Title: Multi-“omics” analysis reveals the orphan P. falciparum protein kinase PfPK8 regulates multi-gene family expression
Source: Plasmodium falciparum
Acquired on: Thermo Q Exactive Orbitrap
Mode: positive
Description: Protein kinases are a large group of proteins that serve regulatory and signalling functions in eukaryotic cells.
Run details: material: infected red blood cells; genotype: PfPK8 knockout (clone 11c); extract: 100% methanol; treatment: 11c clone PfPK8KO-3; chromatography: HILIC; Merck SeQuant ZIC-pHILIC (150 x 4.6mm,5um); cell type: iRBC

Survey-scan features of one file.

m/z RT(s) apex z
97.065 569 1.1e5 -
978.380 570 1.4e5 -
114.091 570 1.2e5 -
239.195 571 6.4e5 -
239.159 571 5.6e5 -
484.243 571 1.5e5 -
443.217 571 1.1e5 -
239.008 572 1.0e6 -
179.106 572 4.9e5 -
216.159 572 3.7e5 -
299.712 572 3.4e5 -
224.127 572 3.0e5 -
242.115 573 1.7e5 -
412.304 573 1.6e5 -
787.669 573 1.3e5 -
845.342 574 3.5e5 -
177.127 575 3.8e5 -
991.356 575 1.5e5 -
136.062 576 8.9e5 -
88.075 576 4.3e5 -
200.201 576 4.0e5 -
965.393 576 3.4e5 -
387.188 577 1.2e5 -
581.296 578 9.9e5 -
836.352 578 3.6e5 -
260.148 578 3.6e5 -
344.201 579 4.3e5 -
251.164 579 3.4e5 -
100.112 579 1.4e5 -
370.200 581 1.4e5 -
469.339 582 4.7e5 -
964.894 582 1.8e5 -
1072.950 583 6.2e5 2
88.075 583 4.7e5 -
845.343 583 4.2e5 -
718.537 583 2.0e5 -
976.386 584 9.8e5 -
1191.498 584 6.4e5 -
179.106 584 5.1e5 -
340.217 584 4.4e5 -
